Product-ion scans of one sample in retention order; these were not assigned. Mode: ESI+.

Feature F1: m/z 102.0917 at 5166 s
abundant (over 20%): 56.965 70.013 79.018 | less abundant (5 to 20%): 61.008 88.023 | low abundance (up to 5%): 60.081 102.092

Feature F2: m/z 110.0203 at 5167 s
abundant (over 20%): 77.999 87.004 | less abundant (5 to 20%): 69.045 110.020 | low abundance (up to 5%): 68.994 72.938 90.948 96.010

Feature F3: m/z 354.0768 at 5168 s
abundant (over 20%): 104.993 132.987 244.079 336.065 354.076 | less abundant (5 to 20%): 62.982 104.008 146.019 216.025 226.068

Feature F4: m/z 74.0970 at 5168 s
abundant (over 20%): 56.050 74.097 | less abundant (5 to 20%): 57.034 | low abundance (up to 5%): 57.045

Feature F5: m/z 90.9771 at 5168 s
abundant (over 20%): 73.084 | less abundant (5 to 20%): 76.959

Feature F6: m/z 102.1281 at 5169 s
abundant (over 20%): 56.965 70.013 79.018 | less abundant (5 to 20%): 61.008 88.023 102.128

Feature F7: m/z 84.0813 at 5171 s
abundant (over 20%): 56.050 84.081 | low abundance (up to 5%): 55.055 57.053 67.055 69.058 82.065

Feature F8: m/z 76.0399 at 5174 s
abundant (over 20%): 58.066 59.037 76.040 | less abundant (5 to 20%): 58.029

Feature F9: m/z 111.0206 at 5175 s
abundant (over 20%): 88.005 97.010 | less abundant (5 to 20%): 56.965 60.045 78.999 79.018 | low abundance (up to 5%): 111.020

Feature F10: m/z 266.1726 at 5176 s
abundant (over 20%): 266.172 | less abundant (5 to 20%): 56.965 134.032 243.053 243.091 | low abundance (up to 5%): 73.037 98.976 199.064 225.044 225.078

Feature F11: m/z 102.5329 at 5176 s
abundant (over 20%): 56.965 70.013 79.018 | less abundant (5 to 20%): 59.061 61.008 | low abundance (up to 5%): 50.001 72.032 88.023

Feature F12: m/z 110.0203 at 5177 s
abundant (over 20%): 77.999 87.004 | less abundant (5 to 20%): 69.045 | low abundance (up to 5%): 68.050 72.938 90.948 93.045 96.010 110.020

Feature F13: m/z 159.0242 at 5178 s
abundant (over 20%): 58.961 76.933 90.977 97.992 116.002 117.960 134.012 136.008 | less abundant (5 to 20%): 115.047 117.998

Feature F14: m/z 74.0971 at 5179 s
abundant (over 20%): 56.050 74.097 | less abundant (5 to 20%): 57.034 | low abundance (up to 5%): 57.045 57.070 70.066

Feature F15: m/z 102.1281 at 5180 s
abundant (over 20%): 56.965 70.013 79.018 | less abundant (5 to 20%): 61.008 88.023 102.128 | low abundance (up to 5%): 72.081

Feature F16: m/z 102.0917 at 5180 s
abundant (over 20%): 56.965 70.013 79.018 | less abundant (5 to 20%): 61.008 88.023 102.091

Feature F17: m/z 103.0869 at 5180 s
abundant (over 20%): 56.965 59.061 79.018 | less abundant (5 to 20%): 58.961 68.012 70.013 71.011 80.016 86.060 91.028

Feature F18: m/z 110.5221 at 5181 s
abundant (over 20%): 77.999 87.004 88.005 | less abundant (5 to 20%): 56.965 60.045 69.045 78.999 79.018 97.010 | low abundance (up to 5%): 83.061

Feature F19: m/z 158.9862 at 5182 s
abundant (over 20%): 58.961 76.933 90.977 97.992 116.002 117.960 134.012 136.008 | less abundant (5 to 20%): 56.966 115.047

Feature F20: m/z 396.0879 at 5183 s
abundant (over 20%): 104.992 216.024 336.065 396.087 | less abundant (5 to 20%): 62.982 104.009 132.987 144.040 172.035 | low abundance (up to 5%): 286.091

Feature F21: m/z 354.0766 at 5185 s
abundant (over 20%): 132.987 244.078 336.065 354.076 | less abundant (5 to 20%): 62.982 104.993 146.019 216.024 226.069 | low abundance (up to 5%): 104.008

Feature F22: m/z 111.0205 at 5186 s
abundant (over 20%): 88.005 97.010 | less abundant (5 to 20%): 56.965 60.045 78.999 79.018 | low abundance (up to 5%): 83.061 111.020

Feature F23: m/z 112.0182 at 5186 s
abundant (over 20%): 89.002 95.024 98.007 | less abundant (5 to 20%): 69.045 79.997 88.005 112.018 | low abundance (up to 5%): 56.965 70.066 84.081

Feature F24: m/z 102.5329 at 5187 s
abundant (over 20%): 56.965 70.013 79.018 | less abundant (5 to 20%): 59.061 61.008 | low abundance (up to 5%): 88.023

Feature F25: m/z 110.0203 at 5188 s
abundant (over 20%): 77.999 87.004 | less abundant (5 to 20%): 69.045 | low abundance (up to 5%): 68.050 68.994 72.937 90.948 93.045 96.010 110.020

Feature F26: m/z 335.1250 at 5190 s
abundant (over 20%): 335.124 | less abundant (5 to 20%): 56.965 64.978 164.920 266.900 | low abundance (up to 5%): 61.069 77.987 241.159 289.172

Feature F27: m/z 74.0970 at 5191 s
abundant (over 20%): 56.050 74.097 | less abundant (5 to 20%): 57.034 | low abundance (up to 5%): 57.045 70.066

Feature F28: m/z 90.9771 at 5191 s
abundant (over 20%): 64.097 65.039 73.084

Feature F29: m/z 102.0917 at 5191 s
abundant (over 20%): 56.965 70.013 79.018 | less abundant (5 to 20%): 61.008 88.023 | low abundance (up to 5%): 102.092

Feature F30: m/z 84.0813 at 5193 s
abundant (over 20%): 56.050 84.081 | low abundance (up to 5%): 55.055 57.053 67.055

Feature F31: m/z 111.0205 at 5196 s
abundant (over 20%): 88.005 97.010 | less abundant (5 to 20%): 56.965 60.045 78.999 79.018 111.020 | low abundance (up to 5%): 68.008 83.061

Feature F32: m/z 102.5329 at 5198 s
abundant (over 20%): 56.965 70.013 79.018 | less abundant (5 to 20%): 61.008 | low abundance (up to 5%): 59.061 60.081

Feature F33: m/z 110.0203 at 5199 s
abundant (over 20%): 77.999 87.004 | less abundant (5 to 20%): 69.045 | low abundance (up to 5%): 68.994 72.938 90.948 96.009 110.020

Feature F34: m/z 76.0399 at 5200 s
abundant (over 20%): 58.066 59.037 76.040 | less abundant (5 to 20%): 58.029

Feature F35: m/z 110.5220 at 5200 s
abundant (over 20%): 77.999 87.004 88.005 97.010 | less abundant (5 to 20%): 56.965 60.045 69.045 78.999 79.018 | low abundance (up to 5%): 83.061

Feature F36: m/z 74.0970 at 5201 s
abundant (over 20%): 56.050 74.097 | less abundant (5 to 20%): 57.034 | low abundance (up to 5%): 57.045 57.071 70.066

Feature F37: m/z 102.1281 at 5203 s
abundant (over 20%): 56.965 70.013 79.018 | less abundant (5 to 20%): 61.008 88.023 102.128

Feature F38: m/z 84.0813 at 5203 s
abundant (over 20%): 56.050 84.081 | low abundance (up to 5%): 55.055 57.053 67.055

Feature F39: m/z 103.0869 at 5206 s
abundant (over 20%): 56.965 59.061 | less abundant (5 to 20%): 58.961 70.013 79.018 | low abundance (up to 5%): 59.007 80.016 82.023 88.023 91.028

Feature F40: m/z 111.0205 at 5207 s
abundant (over 20%): 88.005 | less abundant (5 to 20%): 56.965 60.045 78.999 79.018 97.010 | low abundance (up to 5%): 83.061 111.021

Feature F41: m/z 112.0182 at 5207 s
abundant (over 20%): 89.002 95.024 98.007 | less abundant (5 to 20%): 69.045 79.997 88.004 112.018 | low abundance (up to 5%): 68.008 70.066 77.013

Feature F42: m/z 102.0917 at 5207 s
abundant (over 20%): 56.965 70.013 79.018 | less abundant (5 to 20%): 61.008 88.024 | low abundance (up to 5%): 102.092

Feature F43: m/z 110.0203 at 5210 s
abundant (over 20%): 77.999 87.004 | less abundant (5 to 20%): 69.045 | low abundance (up to 5%): 72.938 90.948 96.010 110.020

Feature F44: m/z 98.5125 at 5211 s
abundant (over 20%): 56.965 | less abundant (5 to 20%): 56.050 57.045 58.029 70.066 81.045 82.066 | low abundance (up to 5%): 54.034 58.066 71.061

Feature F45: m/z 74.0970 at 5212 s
abundant (over 20%): 56.050 74.097 | less abundant (5 to 20%): 57.034 | low abundance (up to 5%): 57.045

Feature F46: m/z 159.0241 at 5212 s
abundant (over 20%): 58.961 76.933 90.977 97.992 116.002 117.960 134.012 136.008 | less abundant (5 to 20%): 56.965 115.047

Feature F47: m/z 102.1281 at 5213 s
abundant (over 20%): 56.965 70.013 79.018 | less abundant (5 to 20%): 61.008 88.023 102.128

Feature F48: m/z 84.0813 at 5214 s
abundant (over 20%): 56.050 84.081 | low abundance (up to 5%): 55.055 57.053 57.070 67.055

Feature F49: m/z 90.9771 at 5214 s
abundant (over 20%): 65.039 73.085 | less abundant (5 to 20%): 79.941 86.065

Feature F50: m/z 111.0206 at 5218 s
abundant (over 20%): 88.005 97.010 | less abundant (5 to 20%): 56.965 60.045 78.999 79.018 | low abundance (up to 5%): 83.061 111.021

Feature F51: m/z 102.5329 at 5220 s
abundant (over 20%): 56.965 70.013 79.018 | less abundant (5 to 20%): 59.061 | low abundance (up to 5%): 51.056 61.008 74.097 88.024

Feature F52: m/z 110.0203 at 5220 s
abundant (over 20%): 77.999 87.004 | less abundant (5 to 20%): 69.045 110.020 | low abundance (up to 5%): 68.050 68.994 72.938 90.948 93.045 96.010

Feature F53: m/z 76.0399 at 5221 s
abundant (over 20%): 58.066 59.037 76.040 | less abundant (5 to 20%): 58.029

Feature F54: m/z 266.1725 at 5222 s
abundant (over 20%): 266.171 | less abundant (5 to 20%): 56.965 243.053 243.091 | low abundance (up to 5%): 58.961 64.978 98.975 134.032 156.972 243.016

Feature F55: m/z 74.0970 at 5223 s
abundant (over 20%): 56.050 74.097 | less abundant (5 to 20%): 57.034 | low abundance (up to 5%): 57.045 57.070 70.066

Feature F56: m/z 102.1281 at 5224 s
abundant (over 20%): 56.965 70.013 79.018 | less abundant (5 to 20%): 61.008 102.128 | low abundance (up to 5%): 88.023

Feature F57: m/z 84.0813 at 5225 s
abundant (over 20%): 56.050 84.081 | low abundance (up to 5%): 55.055 57.054 57.071 67.055 82.066

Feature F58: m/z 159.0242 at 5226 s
abundant (over 20%): 56.965 58.961 76.933 90.977 97.992 116.002 117.960 134.012 136.008 | less abundant (5 to 20%): 117.997

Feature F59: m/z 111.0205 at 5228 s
abundant (over 20%): 88.005 | less abundant (5 to 20%): 56.965 60.045 78.999 79.018 97.010 | low abundance (up to 5%): 83.061 111.021

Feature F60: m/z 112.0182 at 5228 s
abundant (over 20%): 89.002 95.024 98.008 | less abundant (5 to 20%): 69.045 70.066 79.997 88.005 112.018 | low abundance (up to 5%): 56.965 84.081

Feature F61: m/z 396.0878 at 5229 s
abundant (over 20%): 62.982 104.992 216.024 336.065 396.087 | less abundant (5 to 20%): 104.008 132.987 144.039 172.034 | low abundance (up to 5%): 198.050

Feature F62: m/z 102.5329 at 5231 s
abundant (over 20%): 56.965 70.013 79.018 | less abundant (5 to 20%): 59.061 61.008 | low abundance (up to 5%): 74.097 88.023

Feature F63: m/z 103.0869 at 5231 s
abundant (over 20%): 56.965 58.961 59.061 79.018 | less abundant (5 to 20%): 59.007 68.012 70.013 80.016 80.035 91.028

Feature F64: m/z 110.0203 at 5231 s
abundant (over 20%): 77.999 87.004 | less abundant (5 to 20%): 69.045 96.010 | low abundance (up to 5%): 68.994 72.938 90.948 110.020

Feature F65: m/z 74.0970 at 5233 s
abundant (over 20%): 56.050 74.097 | less abundant (5 to 20%): 57.034 | low abundance (up to 5%): 57.045 57.070 70.066

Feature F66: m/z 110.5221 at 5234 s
abundant (over 20%): 77.999 87.004 88.005 97.010 | less abundant (5 to 20%): 56.965 60.045 69.045 78.999 79.018 | low abundance (up to 5%): 83.061

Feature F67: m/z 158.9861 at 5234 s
abundant (over 20%): 56.965 58.961 76.933 90.977 97.992 115.047 116.002 117.960 134.012 136.008

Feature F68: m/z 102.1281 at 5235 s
abundant (over 20%): 56.965 70.013 79.018 | less abundant (5 to 20%): 61.008 88.023 102.128

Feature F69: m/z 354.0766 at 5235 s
abundant (over 20%): 132.987 244.079 336.065 354.076 | less abundant (5 to 20%): 62.982 104.008 104.992 146.018 216.024 226.068

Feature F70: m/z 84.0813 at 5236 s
abundant (over 20%): 56.050 84.081 | low abundance (up to 5%): 55.055 57.053 67.055 69.058 82.066

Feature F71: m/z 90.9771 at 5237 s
abundant (over 20%): 65.039 73.085 | less abundant (5 to 20%): 79.088

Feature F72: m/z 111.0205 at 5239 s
abundant (over 20%): 88.005 | less abundant (5 to 20%): 56.965 60.045 78.999 79.018 97.010 | low abundance (up to 5%): 68.008 70.066 111.021

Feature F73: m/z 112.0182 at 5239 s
abundant (over 20%): 89.002 95.024 98.007 | less abundant (5 to 20%): 69.045 70.066 79.997 88.005 112.018 | low abundance (up to 5%): 56.965 68.008

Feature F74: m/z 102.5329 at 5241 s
abundant (over 20%): 56.965 70.013 79.018 | low abundance (up to 5%): 59.061 61.008 74.097 88.023

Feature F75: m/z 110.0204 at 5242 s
abundant (over 20%): 77.999 87.004 | less abundant (5 to 20%): 69.045 110.020 | low abundance (up to 5%): 68.994 72.937 90.948 96.010 99.014

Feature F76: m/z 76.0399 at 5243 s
abundant (over 20%): 58.066 59.037 76.040 | less abundant (5 to 20%): 58.029

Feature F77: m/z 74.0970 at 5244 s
abundant (over 20%): 56.050 74.097 | less abundant (5 to 20%): 57.034 | low abundance (up to 5%): 57.045 70.065

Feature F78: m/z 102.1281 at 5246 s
abundant (over 20%): 56.965 70.013 79.018 | less abundant (5 to 20%): 61.008 88.023 102.128

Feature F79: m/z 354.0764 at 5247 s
abundant (over 20%): 104.993 132.987 244.079 336.066 354.076 | less abundant (5 to 20%): 62.982 104.009 146.019 216.024 226.069

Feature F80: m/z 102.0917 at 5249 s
abundant (over 20%): 56.965 70.013 79.018 | less abundant (5 to 20%): 61.008 88.023 | low abundance (up to 5%): 102.091

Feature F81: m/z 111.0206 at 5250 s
abundant (over 20%): 88.005 97.010 | less abundant (5 to 20%): 56.965 60.045 78.999 79.018 | low abundance (up to 5%): 83.061 111.020

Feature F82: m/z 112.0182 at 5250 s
abundant (over 20%): 89.002 95.024 98.007 | less abundant (5 to 20%): 69.045 79.997 88.005 112.018 | low abundance (up to 5%): 68.008 70.066 94.040

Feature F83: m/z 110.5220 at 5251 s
abundant (over 20%): 77.999 87.004 88.005 97.010 | less abundant (5 to 20%): 56.965 60.045 69.045 78.999 79.018 | low abundance (up to 5%): 83.061

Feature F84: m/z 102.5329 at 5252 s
abundant (over 20%): 56.965 70.013 79.018 | less abundant (5 to 20%): 59.061 61.008 70.939 | low abundance (up to 5%): 88.023

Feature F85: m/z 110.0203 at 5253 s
abundant (over 20%): 77.999 87.004 | less abundant (5 to 20%): 69.045 | low abundance (up to 5%): 72.938 90.948 96.010 110.020

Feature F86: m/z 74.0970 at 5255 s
abundant (over 20%): 56.050 74.097 | less abundant (5 to 20%): 57.034 | low abundance (up to 5%): 57.045 57.070 70.066

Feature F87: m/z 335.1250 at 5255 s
abundant (over 20%): 335.124 | less abundant (5 to 20%): 56.965 64.978 216.923 266.899 | low abundance (up to 5%): 64.949 91.054

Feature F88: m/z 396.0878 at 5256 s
abundant (over 20%): 62.982 104.992 216.024 336.066 396.086 | less abundant (5 to 20%): 104.009 132.987 144.039 172.034 | low abundance (up to 5%): 64.978

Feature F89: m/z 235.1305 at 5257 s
abundant (over 20%): 56.965 58.961 189.043 235.130 | less abundant (5 to 20%): 64.978 81.070 90.977 98.976 99.987 171.033

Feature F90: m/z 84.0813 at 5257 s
abundant (over 20%): 56.050 84.081 | low abundance (up to 5%): 55.055 57.054 67.055 82.066

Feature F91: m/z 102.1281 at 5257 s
abundant (over 20%): 56.965 70.013 79.018 | less abundant (5 to 20%): 61.008 88.024 102.128

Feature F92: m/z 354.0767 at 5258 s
abundant (over 20%): 104.992 132.987 244.079 336.065 354.076 | less abundant (5 to 20%): 62.982 104.008 146.019 216.024 226.069

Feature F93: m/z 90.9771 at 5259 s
abundant (over 20%): 73.085 | less abundant (5 to 20%): 65.039

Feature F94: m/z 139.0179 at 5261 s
abundant (over 20%): 56.965 | less abundant (5 to 20%): 97.991 | low abundance (up to 5%): 116.001 121.039

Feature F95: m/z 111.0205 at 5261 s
abundant (over 20%): 88.005 | less abundant (5 to 20%): 56.965 60.045 78.999 79.018 97.010

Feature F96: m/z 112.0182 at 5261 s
abundant (over 20%): 89.002 95.024 | less abundant (5 to 20%): 69.045 79.997 88.005 98.008 112.018 | low abundance (up to 5%): 56.966 70.066 94.040

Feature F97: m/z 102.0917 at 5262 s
abundant (over 20%): 56.965 70.013 79.018 | less abundant (5 to 20%): 61.008 88.024 | low abundance (up to 5%): 102.091

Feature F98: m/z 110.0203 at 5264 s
abundant (over 20%): 77.999 87.004 | less abundant (5 to 20%): 69.045 | low abundance (up to 5%): 72.938 83.061 93.045 96.010 110.020

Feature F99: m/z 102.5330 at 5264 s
abundant (over 20%): 56.965 70.013 79.018 | low abundance (up to 5%): 59.061 61.008 88.023

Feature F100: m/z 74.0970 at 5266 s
abundant (over 20%): 56.050 74.097 | less abundant (5 to 20%): 57.034 | low abundance (up to 5%): 57.045 57.071 70.066

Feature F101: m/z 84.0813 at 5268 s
abundant (over 20%): 56.050 84.081 | low abundance (up to 5%): 55.055 57.054 67.055 69.058 82.066

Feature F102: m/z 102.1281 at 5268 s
abundant (over 20%): 56.965 70.013 79.018 | less abundant (5 to 20%): 61.008 88.023 102.128

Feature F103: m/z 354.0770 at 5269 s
abundant (over 20%): 104.993 132.987 244.079 336.066 354.076 | less abundant (5 to 20%): 62.982 104.008 146.019 216.024 226.068

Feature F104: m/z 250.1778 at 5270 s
abundant (over 20%): 56.965 134.033 136.062 232.083 250.180 | less abundant (5 to 20%): 57.070 148.061 164.920 227.058 227.095

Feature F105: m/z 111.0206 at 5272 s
abundant (over 20%): 88.005 97.010 | less abundant (5 to 20%): 56.965 60.045 78.999 79.018 88.023 111.020 | low abundance (up to 5%): 70.066

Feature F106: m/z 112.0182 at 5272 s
abundant (over 20%): 89.002 95.024 98.007 | less abundant (5 to 20%): 69.045 79.997 88.004 | low abundance (up to 5%): 56.965 70.066 95.061 112.018

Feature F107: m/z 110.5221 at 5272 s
abundant (over 20%): 77.999 87.004 88.005 97.010 | less abundant (5 to 20%): 56.965 60.045 69.045 78.999 79.018 | low abundance (up to 5%): 83.061

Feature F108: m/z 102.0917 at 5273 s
abundant (over 20%): 56.965 70.013 79.018 | less abundant (5 to 20%): 61.008 88.023 102.091

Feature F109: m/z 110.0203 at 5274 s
abundant (over 20%): 77.999 87.004 | less abundant (5 to 20%): 69.045 110.020 | low abundance (up to 5%): 68.050 68.994 72.938 90.948 93.045 96.010

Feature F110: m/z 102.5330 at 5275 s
abundant (over 20%): 56.965 70.013 79.018 | less abundant (5 to 20%): 59.061 61.008 88.023 | low abundance (up to 5%): 60.081 71.885

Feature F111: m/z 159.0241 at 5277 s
abundant (over 20%): 56.965 58.961 76.928 76.933 90.977 97.992 116.002 117.960 134.012 136.008

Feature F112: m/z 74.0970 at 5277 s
abundant (over 20%): 56.050 74.097 | less abundant (5 to 20%): 57.034 | low abundance (up to 5%): 57.045 57.071 70.066

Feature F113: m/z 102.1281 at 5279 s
abundant (over 20%): 56.965 70.013 79.018 | less abundant (5 to 20%): 61.008 88.023 102.128

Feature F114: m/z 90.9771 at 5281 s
abundant (over 20%): 65.039 73.085 | less abundant (5 to 20%): 52.007

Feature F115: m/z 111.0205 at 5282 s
abundant (over 20%): 88.005 97.010 | less abundant (5 to 20%): 56.965 60.045 78.999 79.018 | low abundance (up to 5%): 83.061 111.020

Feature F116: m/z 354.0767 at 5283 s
abundant (over 20%): 104.993 132.987 244.079 336.066 354.076 | less abundant (5 to 20%): 62.982 104.008 146.019 216.024 226.068

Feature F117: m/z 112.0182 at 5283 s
abundant (over 20%): 89.002 95.024 98.007 | less abundant (5 to 20%): 69.045 70.066 79.997 112.019 | low abundance (up to 5%): 84.081 88.005 94.040

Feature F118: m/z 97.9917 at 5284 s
abundant (over 20%): 56.965 | low abundance (up to 5%): 70.065

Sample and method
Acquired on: Q Exactive Plus
Study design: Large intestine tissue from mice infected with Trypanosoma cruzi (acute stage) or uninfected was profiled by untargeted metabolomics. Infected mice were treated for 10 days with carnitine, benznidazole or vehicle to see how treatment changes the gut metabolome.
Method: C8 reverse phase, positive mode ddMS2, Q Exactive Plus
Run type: blank
Title: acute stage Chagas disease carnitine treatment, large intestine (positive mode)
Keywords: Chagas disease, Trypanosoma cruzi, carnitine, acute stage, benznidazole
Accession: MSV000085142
